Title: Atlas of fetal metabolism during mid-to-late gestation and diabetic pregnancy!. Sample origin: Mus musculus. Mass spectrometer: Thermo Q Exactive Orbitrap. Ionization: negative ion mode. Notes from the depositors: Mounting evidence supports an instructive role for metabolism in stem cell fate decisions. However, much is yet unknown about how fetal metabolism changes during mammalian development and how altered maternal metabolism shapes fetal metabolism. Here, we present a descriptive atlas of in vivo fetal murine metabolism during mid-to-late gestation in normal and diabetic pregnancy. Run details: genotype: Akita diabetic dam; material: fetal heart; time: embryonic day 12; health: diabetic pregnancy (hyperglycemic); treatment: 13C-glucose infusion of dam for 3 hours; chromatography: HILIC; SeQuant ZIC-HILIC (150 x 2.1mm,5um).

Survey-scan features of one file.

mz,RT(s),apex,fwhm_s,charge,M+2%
234.9248,1283,8.2e3,118,-,-
165.9417,1287,1.3e4,162,-,-
231.9138,1287,9.8e3,159,-,-
200.9315,1287,7.7e3,124,-,-
176.9404,1290,2.4e4,162,-,-
166.0601,1290,1.5e4,38,-,-
346.8755,1290,1.1e4,149,-,-
134.9839,1293,9.2e4,166,-,-
388.0278,1293,1.0e4,175,-,-
182.9816,1293,9.6e3,38,-,-
278.9214,1293,9.5e3,128,-,-
276.9257,1297,9.4e3,151,-,-
172.9688,1301,1.7e5,179,-,-
254.9301,1301,2.1e4,149,-,-
251.9460,1301,1.4e4,179,-,-
166.0454,1301,1.0e4,34,-,-
274.9176,1301,8.2e3,87,-,-
182.8958,1304,3.6e4,35,-,-
300.9034,1304,2.5e4,156,-,-
354.0405,1304,1.7e4,172,-,-
192.9180,1304,1.6e4,156,-,-
243.9793,1307,3.0e4,343,-,-
182.9958,1307,2.3e4,52,-,-
296.8812,1307,2.0e4,193,-,-
212.9738,1307,9.4e3,138,-,-
173.9685,1307,9.2e3,155,-,-
224.9465,1307,8.2e3,145,-,-
329.9231,1307,7.9e3,124,-,-
118.0074,1311,1.3e4,272,-,-
152.9819,1314,2.7e4,155,-,-
254.9180,1318,9.1e4,175,-,-
182.8976,1318,4.3e4,41,-,-
154.9706,1318,4.2e4,149,-,-
183.0297,1321,3.7e4,24,-,-
194.9631,1321,2.5e4,152,-,-
294.9224,1321,1.0e4,152,-,-
252.9423,1324,1.7e4,155,-,-
198.9480,1324,1.2e4,172,-,-
182.9393,1324,1.2e4,28,-,-
156.9472,1324,1.2e4,138,-,-
140.9639,1328,1.0e5,162,-,-
192.9743,1328,2.4e4,152,-,-
208.9522,1328,1.7e4,152,-,-
152.9253,1328,1.2e4,152,-,-
292.9151,1328,1.2e4,135,-,-
118.9252,1328,1.0e4,21,-,-
133.0167,1328,9.6e3,162,-,-
240.8695,1328,8.6e3,24,-,-
199.1324,1328,8.5e3,149,-,-
112.9343,1331,1.2e4,156,-,-
306.0797,1331,9.1e3,138,-,-
154.9581,1335,4.2e4,179,-,-
232.9482,1335,1.8e4,159,-,-
268.9190,1335,1.4e4,142,-,-
212.9491,1335,1.4e4,142,-,-
255.9175,1335,1.1e4,169,-,-
76.9898,1335,1.0e4,165,-,-
174.9396,1335,7.8e3,55,-,-
143.9139,1338,2.2e4,90,-,-
115.0497,1338,1.1e4,244,-,-
111.0072,1338,8.3e3,183,-,-
168.9595,1342,5.6e4,156,-,-
114.9500,1342,5.1e4,193,-,-
234.9315,1342,2.1e4,156,-,-
298.9390,1342,8.8e3,149,-,-
366.8863,1342,7.8e3,41,-,-
158.9744,1345,2.0e4,166,-,-
328.8860,1345,9.4e3,142,-,-
274.9243,1345,9.3e3,138,-,-
268.0701,1348,3.2e4,155,-,-
288.0692,1348,2.8e4,179,-,-
256.8895,1348,2.4e4,148,-,-
166.0602,1352,1.7e4,48,-,-
164.9379,1352,7.9e3,110,-,-
134.9595,1355,5.1e4,176,-,-
74.9922,1355,4.9e4,186,-,-
280.9042,1355,2.6e4,138,-,-
190.9174,1355,1.9e4,138,-,-
214.9323,1355,1.8e4,145,-,-
240.0211,1355,1.5e4,145,-,-
142.9615,1355,1.5e4,162,-,-
132.9826,1355,1.5e4,131,-,-
141.9647,1355,1.4e4,159,-,-
247.9104,1355,1.1e4,142,-,-
238.9473,1355,9.6e3,149,-,-
172.9751,1355,9.0e3,142,-,-
334.0414,1355,8.9e3,124,-,-
154.9425,1355,8.7e3,155,-,-
72.9915,1355,7.7e3,55,-,-
222.9136,1359,1.3e5,162,-,-
180.9566,1359,8.1e4,162,1,-
176.9344,1359,5.9e4,155,-,-
262.9068,1359,3.9e4,155,-,-
305.9929,1359,2.8e4,151,-,-
148.9602,1359,2.6e4,148,-,-
306.8960,1359,2.4e4,165,-,-
288.8856,1359,1.8e4,165,-,-
284.0474,1359,1.8e4,148,-,-
188.9530,1359,1.8e4,135,-,-
290.0158,1359,1.8e4,145,-,-
266.0371,1359,1.4e4,162,-,-
198.9162,1359,1.4e4,141,-,-
166.0441,1359,1.3e4,76,-,-
206.9360,1359,1.2e4,156,-,-
248.9264,1359,9.4e3,152,-,-
440.0049,1359,9.3e3,138,-,-
100.0024,1359,8.9e3,158,-,-
109.0391,1362,9.9e4,71,-,-
83.0235,1362,7.2e4,54,-,-
136.0499,1362,4.6e4,75,-,-
125.0340,1362,3.9e4,89,-,-
328.8771,1362,3.6e4,172,-,-
122.0343,1362,3.3e4,71,-,-
134.0343,1362,3.1e4,44,-,-
148.0499,1362,3.0e4,75,-,-
121.0390,1362,2.9e4,179,-,-
95.0234,1362,2.5e4,75,-,-
113.0340,1362,2.5e4,138,-,-
107.0234,1362,2.4e4,68,-,-
97.0391,1362,2.3e4,120,-,-
114.0180,1362,2.2e4,109,-,-
124.0500,1362,2.1e4,34,-,-
91.0285,1362,2.0e4,58,-,-
108.0186,1362,2.0e4,65,-,-
175.0608,1362,2.0e4,47,-,-
82.0282,1362,1.9e4,102,-,-
371.9638,1362,1.9e4,124,-,-
92.0238,1362,1.9e4,34,-,-
110.0343,1362,1.9e4,99,-,-
152.0448,1362,1.8e4,79,-,-
99.0184,1362,1.8e4,144,-,-
140.0449,1362,1.7e4,72,-,-
164.0451,1362,1.5e4,65,-,-
415.9900,1362,1.4e4,34,-,-
394.8469,1362,1.4e4,162,-,-
138.0293,1362,1.3e4,82,-,-
139.0496,1362,1.2e4,138,-,-
350.0186,1362,1.2e4,110,-,-
138.0656,1362,1.1e4,85,-,-
411.9566,1362,1.1e4,155,-,-
149.0452,1362,1.1e4,54,-,-
123.0184,1362,1.0e4,172,-,-
126.0292,1362,1.0e4,103,-,-
111.0547,1362,1.0e4,34,-,-
179.0549,1362,9.7e3,189,-,-
330.0076,1362,9.0e3,148,-,-
154.0606,1362,8.9e3,48,-,-
155.0445,1362,8.4e3,55,-,-
139.0132,1362,7.8e3,44,-,-
141.0289,1362,7.7e3,58,-,-
106.0394,1365,1.2e5,37,-,-
132.0550,1365,2.6e4,34,-,-
163.0609,1365,2.0e4,102,-,-
107.0347,1365,1.6e4,30,-,-
272.9209,1365,1.5e4,64,-,-
150.0655,1365,1.5e4,71,-,-
105.0442,1365,1.5e4,34,-,-
120.0551,1365,1.4e4,44,-,-
118.9252,1365,1.0e4,17,-,-
121.0503,1365,1.0e4,30,-,-
350.8683,1365,9.9e3,71,-,-
130.0396,1365,8.8e3,33,-,-
469.9758,1365,7.7e3,37,-,-
228.9307,1369,1.2e5,185,-,-
194.9044,1369,1.1e5,27,-,-
294.9021,1369,3.7e4,182,-,-
354.8768,1369,3.6e4,37,-,-
376.8588,1369,2.2e4,44,-,-
447.9939,1369,1.5e4,30,-,-
312.9131,1369,1.4e4,33,-,-
417.9733,1369,1.2e4,40,-,-
366.0457,1369,1.0e4,189,-,-
334.0177,1369,9.6e3,37,-,-
325.1827,1372,2.0e5,23,1,-
250.9465,1372,1.3e5,193,-,-
339.1982,1372,9.2e4,23,1,-
235.1201,1372,7.7e4,23,1,-
292.1907,1372,4.1e4,20,-,-
117.9270,1372,3.2e4,27,-,-
361.2584,1372,2.2e4,23,-,-
148.9508,1372,1.9e4,16,-,-
332.8949,1372,1.8e4,37,-,-
308.0561,1372,1.7e4,193,-,-
336.8664,1372,1.6e4,44,-,-
207.0106,1372,1.5e4,20,-,-
253.1434,1372,1.4e4,16,-,-
430.8693,1372,1.4e4,17,-,-
234.1488,1372,1.3e4,16,-,-
319.2299,1372,1.1e4,13,-,-
252.0313,1372,7.6e3,23,-,-
490.8718,1375,1.2e5,17,-,-
492.8688,1375,1.0e5,17,-,-
297.1517,1375,8.5e4,23,1,-
312.0098,1375,8.0e4,68,-,-
328.9235,1375,7.9e4,48,-,-
182.9552,1375,7.3e4,199,-,-
182.9548,1375,6.9e4,242,-,-
488.8748,1375,6.7e4,17,-,-
182.9873,1375,6.5e4,68,-,-
494.8659,1375,4.8e4,17,-,-
318.9031,1375,4.2e4,13,-,-
377.9812,1375,4.1e4,51,-,-
314.8845,1375,3.9e4,40,-,-
406.9005,1375,3.5e4,48,-,-
221.1533,1375,3.0e4,20,-,-
316.9058,1375,2.5e4,17,-,-
428.8713,1375,2.1e4,17,-,-
311.2942,1375,1.9e4,34,-,-
110.9984,1375,1.6e4,16,-,-
299.2579,1375,1.5e4,23,-,-
329.9229,1375,1.4e4,23,-,-
195.9044,1375,1.4e4,23,-,-
114.9325,1375,1.4e4,113,-,-
235.1325,1375,1.3e4,16,-,-
276.1956,1375,1.3e4,13,-,-
414.8432,1375,1.2e4,20,-,-
286.0119,1375,1.2e4,193,-,-
525.9707,1375,1.1e4,30,-,-
395.1491,1375,9.7e3,13,-,-
330.9206,1375,9.6e3,13,-,-
172.9911,1375,8.6e3,30,-,-
378.0435,1375,8.5e3,44,-,-
87.0184,1375,8.0e3,216,-,-
172.9563,1378,1.7e5,45,-,-
189.1301,1378,7.7e4,20,-,-
247.1804,1378,3.5e4,20,-,-
226.1798,1378,3.4e4,41,-,-
105.9343,1378,2.9e4,40,-,-
79.9554,1378,2.8e4,51,-,-
160.0751,1378,2.4e4,17,-,-
133.0641,1378,2.1e4,20,-,-
154.9456,1378,2.0e4,41,-,-
173.9560,1378,2.0e4,41,-,-
355.9995,1378,1.9e4,40,-,-
278.1859,1378,1.8e4,17,-,-
236.1643,1378,1.7e4,23,-,-
176.8419,1378,1.4e4,13,-,-
174.9530,1378,1.3e4,41,-,-
444.1965,1378,1.3e4,37,-,-
248.1644,1378,1.3e4,20,-,-
195.1013,1378,1.2e4,34,-,-
392.8617,1378,1.2e4,45,-,-
94.9688,1378,1.0e4,227,-,-
235.1803,1382,1.2e5,20,1,-
248.9720,1382,3.7e4,17,-,-
123.9004,1382,3.6e4,48,-,-
336.3256,1382,2.6e4,20,-,-
233.1897,1382,2.4e4,17,-,-
160.9098,1382,2.2e4,20,-,-
166.0754,1382,2.0e4,95,-,-
158.9100,1382,1.8e4,24,-,-
329.2866,1382,1.6e4,24,-,-
393.9550,1382,1.2e4,68,-,-
219.2103,1382,1.2e4,24,-,-
125.8988,1382,1.2e4,27,-,-
107.9325,1382,9.6e3,44,-,-
194.9386,1382,8.4e3,132,-,-
114.9346,1385,6.7e4,38,-,-
183.0298,1385,3.9e4,31,-,-
163.1110,1385,2.8e4,14,-,-
116.9328,1385,2.7e4,154,-,-
167.1174,1385,2.5e4,34,-,-
221.1809,1385,2.1e4,34,-,-
219.1382,1385,1.2e4,17,-,-
126.9033,1385,1.1e4,100,-,-
208.0412,1385,1.1e4,88,-,-
206.1618,1385,9.8e3,21,-,-
182.9798,1389,2.4e4,79,-,-
235.9522,1389,1.2e4,42,-,-
632.1694,1389,9.3e3,30,-,-
123.0435,1389,8.5e3,21,-,-
120.0438,1392,2.6e4,31,-,-
232.9235,1392,1.1e4,52,-,-
193.0964,1392,1.0e4,14,-,-
101.9792,1392,9.1e3,71,-,-
121.0642,1392,7.6e3,34,-,-
167.0521,1396,1.9e4,61,-,-
292.8963,1396,8.2e3,35,-,-
182.8977,1399,4.4e4,48,-,-
226.9245,1399,1.1e4,136,-,-
184.9884,1403,2.7e4,48,-,-
182.9492,1403,1.9e4,82,-,-
200.9103,1403,1.2e4,151,-,-
373.9798,1413,1.2e4,143,-,-
182.9348,1417,8.7e4,36,-,-
182.9869,1417,8.5e4,32,-,-
184.9314,1417,2.8e4,76,-,-
166.0285,1417,2.6e4,105,-,-
224.9291,1417,2.5e4,143,-,-
182.9951,1417,2.4e4,105,-,-
360.8864,1417,8.5e3,47,-,-
396.0238,1421,4.8e4,133,-,-
398.0191,1421,2.0e4,161,-,-
167.0520,1421,2.0e4,36,-,-
290.9010,1421,1.6e4,89,-,-
77.0128,1421,1.5e4,42,-,-
184.9365,1424,7.5e4,147,-,-
182.8955,1428,6.4e4,47,-,-
136.9468,1428,3.3e4,115,-,-
186.9319,1428,3.1e4,115,-,-
182.9426,1428,2.1e4,94,-,-
184.8921,1428,2.0e4,140,-,-
124.0057,1428,1.2e4,107,-,-
136.9406,1428,1.1e4,137,-,-
376.0374,1428,9.4e3,76,-,-
208.0411,1428,9.2e3,25,-,-
135.9259,1428,8.6e3,105,-,-
132.0286,1428,8.3e3,94,-,-
184.9937,1428,8.2e3,54,-,-
166.0308,1432,2.5e4,18,-,-
166.0454,1432,2.2e4,77,-,-
166.0781,1432,1.8e4,22,-,-
141.9361,1432,1.3e4,105,-,-
357.2994,1432,9.4e3,133,-,-
257.9234,1432,9.3e3,43,-,-
461.1577,1432,7.6e3,65,-,-
182.9269,1435,1.8e4,65,-,-
115.0496,1435,9.4e3,47,-,-
297.9159,1435,8.6e3,119,-,-
607.1105,1435,7.7e3,61,-,-
279.2509,1435,7.6e3,32,-,-
135.9606,1439,9.8e3,79,-,-
201.1118,1439,8.8e3,151,-,-
215.0546,1439,7.9e3,43,-,-
139.0053,1442,3.3e4,91,-,-
298.9121,1442,2.8e4,224,-,-
374.0422,1442,2.0e4,133,-,-
96.9832,1442,8.6e3,188,-,-
139.0748,1442,8.4e3,207,-,-
275.0911,1442,8.4e3,29,-,-
225.0755,1442,8.3e3,90,-,-
79.9554,1446,2.9e4,58,-,-
276.9306,1446,2.7e4,162,-,-
167.0519,1446,1.8e4,25,-,-
109.9402,1446,1.5e4,115,-,-
167.1062,1446,7.8e3,72,-,-
184.9525,1450,2.0e4,29,-,-
186.5165,1450,1.2e4,80,-,-
184.8948,1450,9.7e3,44,-,-
91.0294,1450,8.8e3,25,-,-
275.9339,1450,8.5e3,119,-,-
184.9260,1453,9.4e3,18,-,-
199.1439,1453,8.2e3,72,-,-
166.0821,1453,7.7e3,43,-,-
182.9298,1457,4.0e4,25,-,-
267.1076,1457,1.1e4,210,-,-
139.0053,1460,3.2e4,40,-,-
169.0856,1460,1.7e4,126,-,-
470.0065,1460,1.1e4,207,-,-
183.0278,1464,6.0e4,87,-,-
258.9198,1464,3.2e4,165,-,-
336.8971,1464,1.2e4,144,-,-
184.9948,1464,9.7e3,18,-,-
194.0807,1464,8.9e3,138,-,-
349.9913,1464,8.5e3,22,-,-
182.9449,1468,2.8e4,47,-,-
166.0385,1468,1.2e4,125,-,-
491.9884,1471,1.1e4,238,-,-
184.9421,1471,9.5e3,54,-,-
136.0387,1471,9.2e3,249,-,-
104.9984,1471,8.9e3,207,-,-
182.9793,1475,3.0e4,69,-,-
167.0520,1475,2.3e4,22,-,-
126.0907,1475,9.4e3,87,-,-
179.0699,1475,8.5e3,206,-,-
184.9767,1475,8.4e3,47,-,-
183.0023,1475,8.1e3,80,-,-
257.9235,1475,8.0e3,51,-,-
207.1124,1475,7.7e3,40,-,-
94.9914,1478,3.8e4,107,-,-
288.1203,1478,1.4e4,140,-,-
279.2317,1478,1.1e4,189,-,-
211.1074,1478,9.8e3,83,-,-
146.9857,1478,9.0e3,223,-,-
199.9523,1478,8.9e3,182,-,-
156.0107,1478,8.3e3,126,-,-
248.5805,1482,1.3e4,172,-,-
258.1124,1482,8.9e3,258,-,-
242.9600,1482,8.8e3,83,-,-
196.0962,1482,8.1e3,76,-,-
194.1173,1486,9.0e3,105,-,-
106.0394,1489,5.8e4,25,-,-
126.0544,1489,9.1e3,336,-,-
252.1340,1489,9.1e3,18,-,-
163.9859,1489,8.2e3,75,-,-
294.9022,1489,7.9e3,58,-,-
198.0755,1489,7.6e3,132,-,-
181.0853,1493,8.7e3,93,-,-
154.0492,1493,8.4e3,91,-,-
167.0520,1497,2.6e4,40,-,-
221.0806,1497,1.2e4,105,-,-
454.1730,1497,1.0e4,108,-,-
182.9550,1500,6.8e4,87,-,-
116.9054,1500,9.3e3,57,-,-
238.1201,1504,9.8e3,25,-,-
420.1676,1504,9.2e3,122,-,-
184.9318,1507,3.0e4,50,-,-
488.8745,1507,7.9e3,29,-,-
182.9759,1511,1.9e4,284,-,-
223.0271,1511,9.6e3,234,-,-
